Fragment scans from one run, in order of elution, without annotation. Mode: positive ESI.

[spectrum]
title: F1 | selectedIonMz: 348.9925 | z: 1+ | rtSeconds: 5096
(133.071 5)
(163.032 10)
(177.122 9)
(179.143 9)
(186.922 7)
(243.177 6)
(247.145 12)
(261.199 6)
(266.992 7)
(289.139 31)
(290.084 8)
(291.042 15)
(303.251 7)
(304.239 11)
(305.312 12)
(321.328 6)
(331.315 100)
(332.242 14)

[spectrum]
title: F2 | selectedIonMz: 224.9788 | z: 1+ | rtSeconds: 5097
(83.071 5)
(123.137 9)
(124.135 7)
(151.134 10)
(163.213 4)
(164.159 4)
(165.176 19)
(169.196 6)
(179.184 25)
(182.234 8)
(183.148 22)
(184.019 13)
(189.221 11)
(197.192 11)
(207.147 100)
(208.133 18)

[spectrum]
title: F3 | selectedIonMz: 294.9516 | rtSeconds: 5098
(145.833 25)
(149.132 25)
(178.972 23)
(179.027 100)
(206.902 22)
(207.099 37)
(224.976 25)
(225.044 26)
(277.208 37)
(294.952 89)

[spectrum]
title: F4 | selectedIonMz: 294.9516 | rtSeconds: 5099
(123.071 8)
(177.084 8)
(179.108 24)
(183.105 5)
(207.057 27)
(221.182 7)
(222.238 5)
(231.272 5)
(235.078 36)
(236.245 7)
(237.079 24)
(249.311 7)
(253.248 6)
(259.160 20)
(267.279 5)
(276.298 8)
(277.206 100)
(278.195 13)

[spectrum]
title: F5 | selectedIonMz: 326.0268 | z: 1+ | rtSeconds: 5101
(251.141 5)
(264.881 5)
(266.013 100)
(267.025 49)
(284.286 5)
(298.250 7)
(308.161 45)
(309.277 14)

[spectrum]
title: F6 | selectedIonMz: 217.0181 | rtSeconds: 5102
(59.050 16)
(110.995 15)
(112.953 5)
(115.097 9)
(128.977 28)
(130.984 5)
(147.134 5)
(155.028 100)
(157.076 79)
(158.052 31)
(159.158 7)
(173.115 81)
(175.117 15)
(176.001 5)
(198.204 9)
(199.060 88)

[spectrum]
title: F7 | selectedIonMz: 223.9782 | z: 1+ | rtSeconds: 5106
(116.078 37)
(124.128 43)
(138.170 19)
(148.025 33)
(159.060 11)
(163.117 10)
(163.991 100)
(165.024 30)
(166.069 14)
(167.182 19)
(177.175 10)
(179.119 20)
(180.166 7)
(182.031 61)
(196.136 11)
(206.188 88)
(207.162 67)
(208.102 8)

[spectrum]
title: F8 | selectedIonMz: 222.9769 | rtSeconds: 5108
(81.117 7)
(109.095 7)
(127.063 11)
(138.004 6)
(139.139 19)
(149.044 11)
(161.899 7)
(162.968 23)
(165.056 14)
(166.130 17)
(167.167 7)
(177.105 25)
(181.108 13)
(181.930 10)
(195.241 21)
(205.140 100)
(206.002 20)
(207.097 20)

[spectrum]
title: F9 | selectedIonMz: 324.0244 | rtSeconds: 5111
(179.045 8)
(180.019 9)
(239.110 7)
(250.201 7)
(261.208 7)
(263.251 12)
(264.025 79)
(265.042 100)
(266.111 27)
(267.204 7)
(278.342 10)
(280.208 7)
(282.234 9)
(283.025 6)
(288.157 14)
(305.318 23)
(306.330 46)
(307.241 28)

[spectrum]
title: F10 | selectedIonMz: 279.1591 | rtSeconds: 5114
(141.070 7)
(148.987 30)
(167.039 29)
(191.154 8)
(204.163 9)
(205.036 100)
(207.129 7)
(219.069 17)
(221.088 9)
(223.165 13)
(233.160 6)
(234.190 9)
(235.110 9)
(236.162 11)
(237.180 8)
(243.160 12)
(261.235 89)
(262.200 15)

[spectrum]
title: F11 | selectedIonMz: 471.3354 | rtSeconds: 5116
(209.117 13)
(270.195 18)
(330.277 14)
(357.396 18)
(383.255 26)
(386.161 34)
(387.114 23)
(389.268 18)
(397.320 17)
(411.249 71)
(412.469 18)
(413.420 45)
(429.229 24)
(453.359 100)
(454.252 77)
(455.362 17)
(457.446 17)
(462.935 14)

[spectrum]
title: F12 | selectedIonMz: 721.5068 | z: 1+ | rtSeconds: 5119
(464.362 10)
(485.280 13)
(491.309 10)
(578.340 13)
(581.464 10)
(619.355 12)
(633.632 14)
(636.471 20)
(637.438 17)
(639.265 19)
(658.006 23)
(661.620 42)
(662.677 15)
(663.596 22)
(685.639 18)
(702.882 15)
(703.722 100)
(704.517 46)

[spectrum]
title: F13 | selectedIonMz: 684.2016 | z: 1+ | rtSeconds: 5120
(147.066 9)
(149.045 33)
(207.032 5)
(221.085 41)
(223.065 6)
(225.044 27)
(239.096 15)
(267.000 7)
(281.052 15)
(285.010 21)
(299.061 14)
(341.018 100)
(355.070 64)
(359.029 76)
(400.986 15)
(429.089 36)
(475.001 8)
(569.397 7)

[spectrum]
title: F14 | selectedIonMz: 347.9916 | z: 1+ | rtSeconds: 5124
(135.141 20)
(136.082 16)
(178.157 14)
(191.197 15)
(209.000 16)
(216.970 21)
(223.250 13)
(260.171 46)
(264.176 13)
(274.202 20)
(284.299 14)
(288.105 32)
(290.277 47)
(306.272 16)
(307.257 14)
(329.406 32)
(330.315 100)
(331.348 47)

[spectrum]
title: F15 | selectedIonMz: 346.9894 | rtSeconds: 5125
(105.005 8)
(123.139 8)
(151.039 7)
(186.957 20)
(191.009 12)
(203.138 8)
(247.048 9)
(259.268 13)
(262.075 15)
(265.101 12)
(287.162 36)
(287.990 7)
(303.273 10)
(305.166 12)
(319.373 14)
(328.212 9)
(329.360 100)
(330.255 11)

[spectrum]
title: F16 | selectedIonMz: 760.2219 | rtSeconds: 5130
(184.018 100)
(281.018 31)
(282.089 13)
(283.044 15)
(299.109 11)
(357.105 8)
(429.230 9)
(430.251 14)
(431.199 19)
(503.331 14)
(504.205 11)
(505.175 47)
(675.388 6)
(699.793 5)
(734.460 5)
(741.918 14)
(742.863 27)
(743.673 18)

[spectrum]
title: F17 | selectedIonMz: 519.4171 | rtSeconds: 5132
(269.086 8)
(281.265 8)
(377.955 7)
(385.160 9)
(419.307 7)
(421.319 8)
(434.774 19)
(437.186 12)
(458.758 17)
(459.406 39)
(460.368 15)
(461.352 17)
(473.385 9)
(475.111 17)
(483.687 7)
(497.378 16)
(501.557 100)
(511.306 17)

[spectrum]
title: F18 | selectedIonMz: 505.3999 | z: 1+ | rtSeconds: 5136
(261.261 7)
(307.304 11)
(315.345 6)
(321.391 7)
(386.316 6)
(393.181 10)
(420.317 8)
(421.178 8)
(445.367 31)
(447.276 26)
(461.562 8)
(469.483 8)
(471.861 6)
(476.301 6)
(487.590 100)
(488.588 27)
(496.728 29)
(497.578 20)

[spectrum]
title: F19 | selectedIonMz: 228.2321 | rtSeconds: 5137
(115.050 4)
(128.024 37)
(151.136 4)
(154.133 4)
(155.098 5)
(168.093 17)
(169.005 8)
(170.136 22)
(175.186 15)
(182.109 11)
(186.097 8)
(186.980 4)
(193.113 23)
(200.089 6)
(210.172 49)
(211.148 50)
(212.028 5)
(228.235 100)

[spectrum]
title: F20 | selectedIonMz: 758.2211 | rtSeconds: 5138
(147.066 12)
(149.045 50)
(184.074 72)
(207.032 8)
(221.085 47)
(225.043 21)
(239.095 15)
(281.051 100)
(295.104 5)
(299.062 69)
(326.967 8)
(341.018 58)
(344.978 9)
(355.070 46)
(359.028 53)
(415.037 64)
(429.088 41)
(503.108 14)

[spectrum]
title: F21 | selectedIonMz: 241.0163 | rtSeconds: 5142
(180.953 100)
(181.891 60)
(182.998 9)
(199.076 7)
(205.127 9)
(223.130 37)
(224.117 6)

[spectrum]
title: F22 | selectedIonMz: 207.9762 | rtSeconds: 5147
(119.093 1)
(151.124 2)
(166.086 3)
(173.909 1)
(190.122 2)
(190.160 1)
(207.976 100)

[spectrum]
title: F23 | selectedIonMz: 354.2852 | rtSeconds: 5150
(102.973 100)
(175.091 56)
(267.064 12)
(285.072 6)
(294.209 6)
(294.978 4)
(312.137 5)
(319.266 5)
(336.223 34)
(337.223 46)

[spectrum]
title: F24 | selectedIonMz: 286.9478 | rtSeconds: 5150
(104.992 100)
(177.068 23)

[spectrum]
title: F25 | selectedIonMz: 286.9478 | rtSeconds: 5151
(104.953 100)
(155.955 5)
(175.073 5)
(177.224 22)
(188.994 6)
(199.245 7)
(205.059 24)
(227.180 15)
(228.983 16)
(243.248 7)
(245.226 4)
(253.242 5)
(255.173 7)
(269.228 47)
(270.150 4)

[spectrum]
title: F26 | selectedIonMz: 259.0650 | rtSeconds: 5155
(108.949 10)
(138.974 9)
(156.906 25)
(159.068 10)
(161.199 14)
(171.108 7)
(174.931 14)
(176.982 12)
(184.952 7)
(198.106 16)
(199.068 28)
(201.155 14)
(217.069 81)
(223.081 16)
(224.171 8)
(231.151 12)
(241.021 100)
(242.029 36)

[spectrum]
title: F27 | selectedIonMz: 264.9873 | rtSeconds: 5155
(221.993 5)
(222.977 100)
(223.978 76)
(224.979 25)
(247.242 5)
(264.987 85)

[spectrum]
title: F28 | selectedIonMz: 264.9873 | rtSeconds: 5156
(109.053 6)
(125.048 5)
(137.123 5)
(149.057 5)
(163.090 4)
(177.178 4)
(181.133 5)
(191.098 4)
(205.081 5)
(207.027 8)
(219.089 5)
(223.165 5)
(247.156 100)
(248.049 5)

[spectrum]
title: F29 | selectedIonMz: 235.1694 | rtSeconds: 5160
(95.109 7)
(135.070 4)
(175.183 14)
(177.141 6)
(179.116 22)
(189.229 5)
(192.979 100)
(194.095 5)
(207.227 9)
(217.230 41)
(218.159 7)
(219.121 5)

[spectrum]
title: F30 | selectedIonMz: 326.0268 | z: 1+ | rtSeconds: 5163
(127.029 4)
(216.994 4)
(241.034 4)
(265.939 100)
(266.979 48)
(268.304 7)
(282.240 4)
(284.240 4)
(307.290 5)
(308.268 31)
(309.160 12)

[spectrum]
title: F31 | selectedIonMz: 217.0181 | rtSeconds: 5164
(111.044 6)
(129.145 11)
(146.977 9)
(155.096 89)
(157.083 69)
(157.955 16)
(159.042 18)
(161.146 5)
(173.126 87)
(175.064 18)
(176.002 4)
(180.119 6)
(199.101 100)
(200.201 11)

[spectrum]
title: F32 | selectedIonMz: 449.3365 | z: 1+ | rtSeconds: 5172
(141.171 14)
(142.117 21)
(289.224 9)
(290.208 32)
(291.233 34)
(308.306 10)
(309.243 12)
(361.374 9)
(365.058 11)
(367.156 10)
(375.463 11)
(389.300 38)
(391.175 29)
(403.429 8)
(413.363 8)
(431.359 100)
(432.261 16)
(433.191 9)

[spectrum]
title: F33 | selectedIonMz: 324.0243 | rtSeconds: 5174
(222.977 19)
(264.003 41)
(264.987 100)
(265.989 4)

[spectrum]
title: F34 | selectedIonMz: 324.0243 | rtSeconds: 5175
(138.970 6)
(180.040 13)
(185.166 5)
(235.134 4)
(239.120 11)
(241.146 4)
(242.970 8)
(251.172 5)
(264.099 87)
(264.959 100)
(266.060 22)
(267.165 4)
(280.257 4)
(282.056 7)
(296.241 8)
(305.326 12)
(306.246 62)
(307.213 33)

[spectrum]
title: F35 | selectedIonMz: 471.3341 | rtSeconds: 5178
(270.279 16)
(287.025 11)
(299.067 11)
(339.274 16)
(383.296 21)
(386.209 26)
(387.193 23)
(389.039 19)
(411.321 54)
(412.201 19)
(413.141 18)
(414.172 18)
(429.349 17)
(443.506 15)
(453.470 100)
(454.349 46)
(456.269 31)
(462.366 12)

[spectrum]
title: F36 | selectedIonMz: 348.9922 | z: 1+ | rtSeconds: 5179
(104.992 40)
(154.118 29)
(166.179 32)
(239.111 33)
(251.802 29)
(265.303 33)
(288.982 100)

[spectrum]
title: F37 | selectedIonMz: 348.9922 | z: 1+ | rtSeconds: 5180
(187.039 8)
(195.160 11)
(203.198 5)
(247.182 12)
(250.075 5)
(259.297 8)
(266.989 24)
(271.240 4)
(289.043 31)
(303.214 6)
(306.186 11)
(307.249 13)
(313.213 10)
(317.280 7)
(326.140 6)
(331.401 100)
(332.353 26)
(340.260 5)

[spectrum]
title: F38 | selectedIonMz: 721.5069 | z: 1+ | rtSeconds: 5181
(184.187 20)
(397.312 24)
(445.292 19)
(463.413 24)
(505.332 20)
(537.622 33)
(556.258 19)
(595.440 22)
(597.319 24)
(606.542 21)
(636.434 24)
(637.405 28)
(647.575 17)
(661.188 83)
(661.981 19)
(677.506 24)
(702.685 50)
(703.743 100)

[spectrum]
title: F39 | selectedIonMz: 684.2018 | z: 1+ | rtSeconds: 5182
(147.066 10)
(149.045 25)
(207.033 9)
(221.085 42)
(223.062 6)
(225.043 26)
(239.095 14)
(267.000 10)
(281.052 13)
(285.010 14)
(299.062 8)
(341.018 100)
(355.071 66)
(359.029 67)
(400.985 14)
(429.089 39)
(475.006 6)
(569.402 6)

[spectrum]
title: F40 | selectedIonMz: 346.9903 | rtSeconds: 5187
(149.100 14)
(165.037 15)
(186.924 31)
(205.186 11)
(219.138 20)
(259.284 15)
(264.996 37)
(285.209 10)
(287.131 35)
(287.902 13)
(289.101 33)
(301.218 22)
(303.208 20)
(305.072 9)
(328.322 10)
(329.255 100)
(330.217 30)
(345.046 15)

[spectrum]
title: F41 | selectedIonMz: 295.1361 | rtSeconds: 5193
(136.967 45)
(138.000 100)
(149.132 56)
(162.001 49)
(178.974 44)
(179.027 99)
(180.915 55)
(184.990 39)
(207.100 74)
(275.967 38)
(277.140 65)
(277.215 64)

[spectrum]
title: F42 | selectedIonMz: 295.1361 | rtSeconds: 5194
(122.994 7)
(137.037 12)
(157.078 6)
(165.071 6)
(167.043 8)
(179.006 13)
(207.062 17)
(221.193 12)
(225.075 8)
(235.167 29)
(236.164 7)
(237.163 18)
(238.196 6)
(252.124 6)
(253.167 9)
(259.203 21)
(277.163 100)
(278.184 20)

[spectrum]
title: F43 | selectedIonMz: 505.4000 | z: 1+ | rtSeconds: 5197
(283.325 6)
(345.192 6)
(367.440 6)
(417.472 14)
(420.282 6)
(423.189 6)
(445.198 31)
(446.095 7)
(447.287 22)
(448.194 6)
(449.280 7)
(461.547 7)
(462.399 7)
(464.885 10)
(475.475 8)
(487.448 100)
(488.473 34)
(497.426 16)

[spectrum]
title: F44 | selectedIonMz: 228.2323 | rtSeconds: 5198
(88.043 8)
(102.104 14)
(113.098 11)
(128.031 64)
(130.129 6)
(167.066 6)
(168.011 70)
(169.123 9)
(170.092 36)
(171.093 14)
(175.149 17)
(182.164 10)
(186.015 14)
(187.226 11)
(192.228 8)
(193.198 65)
(210.152 89)
(211.181 100)

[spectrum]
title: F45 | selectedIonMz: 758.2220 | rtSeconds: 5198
(147.065 12)
(149.045 44)
(184.073 74)
(207.031 9)
(221.084 44)
(225.043 19)
(239.095 13)
(281.052 100)
(285.008 8)
(299.062 78)
(341.018 69)
(344.978 10)
(355.070 62)
(359.028 45)
(415.037 69)
(429.089 42)
(475.001 8)
(503.108 15)

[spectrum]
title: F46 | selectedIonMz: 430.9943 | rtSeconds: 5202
(98.984 100)
(104.992 25)
(208.953 52)
(210.951 24)
(218.946 4)
(311.294 20)
(320.920 9)
(343.012 5)
(361.026 8)

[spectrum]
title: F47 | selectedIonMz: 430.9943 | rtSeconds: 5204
(104.896 8)
(208.789 9)
(210.977 10)
(311.264 22)
(312.303 9)
(318.908 50)
(320.270 5)
(320.980 100)
(342.083 10)
(343.059 11)
(349.105 18)
(371.120 18)
(372.977 16)
(387.336 6)
(388.267 5)
(395.325 7)
(412.345 5)
(413.364 35)

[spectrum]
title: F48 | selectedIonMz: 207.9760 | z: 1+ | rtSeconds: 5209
(90.879 1)
(101.911 1)
(145.970 1)
(148.038 2)
(148.112 1)
(151.124 1)
(165.870 1)
(166.086 3)
(190.122 2)
(207.976 100)

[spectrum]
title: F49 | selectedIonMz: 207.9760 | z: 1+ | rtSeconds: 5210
(70.087 19)
(84.009 12)
(93.118 12)
(97.019 9)
(121.101 10)
(124.114 34)
(137.124 12)
(148.083 24)
(151.133 16)
(162.046 12)
(164.021 14)
(166.137 47)
(166.847 11)
(179.132 13)
(180.202 47)
(190.076 100)
(191.114 52)
(191.861 25)

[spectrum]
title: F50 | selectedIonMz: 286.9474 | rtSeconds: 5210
(104.992 100)
(177.068 39)

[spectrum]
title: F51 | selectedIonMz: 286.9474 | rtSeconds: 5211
(104.962 100)
(122.923 6)
(175.098 6)
(177.116 23)
(205.185 12)
(213.165 13)
(225.237 8)
(227.200 24)
(229.052 20)
(241.099 5)
(243.119 10)
(244.855 27)
(258.238 7)
(259.300 8)
(269.310 54)
(270.152 13)

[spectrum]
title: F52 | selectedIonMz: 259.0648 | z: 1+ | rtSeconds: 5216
(95.109 24)
(135.139 14)
(153.126 11)
(157.064 32)
(161.184 16)
(163.030 7)
(165.102 9)
(175.174 7)
(179.112 12)
(185.200 20)
(196.186 8)
(198.123 12)
(199.139 17)
(203.149 10)
(217.081 100)
(227.188 10)
(241.221 91)
(242.118 13)

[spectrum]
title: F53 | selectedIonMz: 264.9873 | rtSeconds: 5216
(221.993 6)
(222.977 100)
(223.978 78)
(224.979 24)
(247.243 4)
(264.987 85)

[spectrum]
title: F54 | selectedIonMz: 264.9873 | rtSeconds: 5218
(95.089 6)
(111.065 6)
(121.090 5)
(135.120 6)
(137.055 6)
(149.149 7)
(151.149 6)
(163.161 4)
(177.165 7)
(178.853 4)
(181.116 5)
(191.173 6)
(205.090 10)
(206.981 5)
(223.145 9)
(247.218 100)
(248.148 6)

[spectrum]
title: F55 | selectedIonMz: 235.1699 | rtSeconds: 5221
(141.160 4)
(175.064 12)
(177.211 10)
(179.105 21)
(180.088 5)
(193.069 100)
(193.962 5)
(207.239 4)
(217.177 43)
(218.183 13)

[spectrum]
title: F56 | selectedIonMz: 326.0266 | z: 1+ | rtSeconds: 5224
(122.959 4)
(245.073 4)
(265.903 100)
(266.983 48)
(268.100 6)
(284.260 7)
(290.289 5)
(307.211 7)
(308.209 29)
(309.107 17)

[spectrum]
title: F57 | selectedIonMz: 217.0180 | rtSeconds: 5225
(59.059 9)
(110.894 5)
(115.016 9)
(129.080 9)
(130.970 8)
(147.167 13)
(155.107 79)
(157.007 100)
(157.993 12)
(158.990 7)
(173.041 93)
(175.089 15)
(176.000 5)
(182.209 12)
(199.094 95)
(200.051 16)

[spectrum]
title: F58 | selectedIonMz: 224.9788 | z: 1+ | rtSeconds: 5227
(57.089 4)
(123.070 4)
(125.100 4)
(127.124 5)
(137.094 7)
(151.109 10)
(164.126 5)
(165.116 17)
(168.177 4)
(179.194 20)
(182.127 17)
(183.098 27)
(184.059 5)
(197.142 6)
(207.194 100)
(208.234 16)

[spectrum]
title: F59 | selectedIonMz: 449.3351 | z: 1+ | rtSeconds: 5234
(85.097 9)
(141.132 21)
(142.097 19)
(143.164 10)
(281.136 8)
(289.265 12)
(290.179 31)
(291.151 28)
(309.241 11)
(377.431 9)
(389.308 37)
(390.219 14)
(391.212 22)
(392.413 9)
(405.122 13)
(413.358 14)
(431.431 100)
(432.379 24)

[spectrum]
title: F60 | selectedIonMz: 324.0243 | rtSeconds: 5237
(123.000 5)
(163.985 6)
(177.060 6)
(180.994 8)
(236.253 5)
(238.919 10)
(241.100 4)
(263.952 91)
(264.964 100)
(265.939 23)
(267.248 7)
(282.220 10)
(283.130 7)
(289.178 12)
(296.025 9)
(305.241 17)
(306.187 88)
(307.196 31)

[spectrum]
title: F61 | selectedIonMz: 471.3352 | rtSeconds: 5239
(209.229 16)
(270.251 15)
(271.322 32)
(309.244 16)
(325.188 14)
(329.356 16)
(331.227 17)
(387.134 18)
(389.132 22)
(411.251 63)
(412.212 15)
(413.396 33)
(415.222 14)
(428.232 14)
(453.349 100)
(454.437 48)
(456.187 32)
(463.470 21)

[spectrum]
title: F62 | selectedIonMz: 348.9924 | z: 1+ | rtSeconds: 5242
(135.065 20)
(137.176 18)
(148.943 25)
(161.014 18)
(179.198 28)
(187.081 52)
(243.146 22)
(247.158 43)
(266.253 19)
(267.172 50)
(277.202 26)
(289.209 100)
(291.244 50)
(303.357 32)
(307.257 22)
(313.324 27)
(330.732 19)
(340.821 23)

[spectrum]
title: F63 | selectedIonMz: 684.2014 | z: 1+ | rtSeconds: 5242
(147.065 7)
(149.045 28)
(207.033 8)
(221.084 46)
(223.064 6)
(225.043 25)
(239.094 11)
(266.999 6)
(281.051 16)
(285.009 16)
(299.061 11)
(341.018 100)
(355.070 59)
(359.029 70)
(400.984 13)
(418.995 6)
(429.088 42)
(475.001 6)

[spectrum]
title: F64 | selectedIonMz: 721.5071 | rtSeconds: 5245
(184.085 19)
(551.487 29)
(578.069 17)
(580.552 18)
(594.422 15)
(619.453 20)
(635.842 22)
(636.730 18)
(639.369 29)
(648.469 22)
(661.516 90)
(663.441 32)
(665.564 15)
(675.568 24)
(678.447 19)
(703.665 100)
(704.707 45)
(705.496 17)

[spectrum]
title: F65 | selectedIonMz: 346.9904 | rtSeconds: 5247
(162.045 11)
(187.126 32)
(199.190 14)
(221.178 13)
(235.278 10)
(249.270 24)
(262.073 18)
(263.022 24)
(265.083 15)
(285.728 12)
(287.239 39)
(289.118 23)
(290.246 24)
(301.353 24)
(305.219 14)
(311.344 21)
(319.308 17)
(329.307 100)

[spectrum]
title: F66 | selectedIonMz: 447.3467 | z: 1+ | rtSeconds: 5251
(85.010 18)
(98.992 18)
(141.033 72)
(148.935 7)
(289.080 100)
(307.167 31)
(429.403 5)

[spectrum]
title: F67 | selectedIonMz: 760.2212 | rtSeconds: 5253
(183.939 100)
(281.002 47)
(281.976 18)
(283.036 18)
(298.951 7)
(301.015 10)
(341.064 9)
(342.089 6)
(343.067 9)
(429.138 16)
(430.122 8)
(431.111 14)
(503.100 21)
(504.254 18)
(505.131 38)
(547.450 6)
(742.053 28)
(743.329 40)

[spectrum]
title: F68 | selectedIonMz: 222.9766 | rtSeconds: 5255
(110.939 7)
(121.096 7)
(123.126 8)
(137.069 17)
(149.116 5)
(161.021 7)
(162.939 19)
(165.064 19)
(166.152 5)
(167.013 9)
(177.136 23)
(180.997 21)
(181.991 22)
(187.013 14)
(195.160 12)
(205.143 100)
(205.959 7)
(207.014 26)

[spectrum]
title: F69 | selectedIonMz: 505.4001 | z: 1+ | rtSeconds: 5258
(123.048 8)
(291.087 8)
(417.384 24)
(420.202 7)
(421.199 10)
(423.082 13)
(424.004 12)
(431.371 14)
(444.826 16)
(447.241 21)
(448.127 8)
(463.377 17)
(469.839 9)
(487.473 100)
(488.417 42)
(489.061 10)
(496.795 58)
(497.473 27)

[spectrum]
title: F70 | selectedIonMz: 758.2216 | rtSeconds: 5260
(147.065 12)
(149.045 38)
(184.073 64)
(221.084 46)
(225.043 25)
(239.095 16)
(281.051 100)
(285.011 10)
(295.103 6)
(299.062 77)
(341.018 62)
(344.975 9)
(355.070 49)
(359.028 38)
(415.037 73)
(429.089 40)
(475.002 10)
(503.108 15)

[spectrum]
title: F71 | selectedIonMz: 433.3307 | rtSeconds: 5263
(98.984 100)
(104.992 11)
(149.023 26)
(186.996 9)
(208.953 10)
(210.951 9)
(239.000 5)

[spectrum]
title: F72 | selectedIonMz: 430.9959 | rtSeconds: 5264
(98.984 100)
(104.992 29)
(208.953 44)
(210.950 21)
(311.295 17)
(318.918 4)
(320.917 4)
(343.017 8)
(361.030 4)

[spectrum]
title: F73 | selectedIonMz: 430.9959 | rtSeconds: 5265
(209.016 17)
(210.912 5)
(311.248 29)
(312.307 12)
(318.948 48)
(320.020 10)
(320.958 100)
(322.091 7)
(341.135 6)
(343.004 28)
(349.093 26)
(371.220 23)
(373.220 14)
(387.320 6)
(395.171 7)
(403.494 10)
(412.357 11)
(413.325 39)

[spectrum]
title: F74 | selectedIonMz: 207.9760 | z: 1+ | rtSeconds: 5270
(98.096 1)
(117.018 1)
(166.086 4)
(207.976 100)

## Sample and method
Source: Homo sapiens
Acquired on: LTQ Orbitrap Velos
This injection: treatment: icMERS-CoV infection; material: Calu-3 2B4 cells; method: lipidomics, positive mode; time: 12 hours
Dataset: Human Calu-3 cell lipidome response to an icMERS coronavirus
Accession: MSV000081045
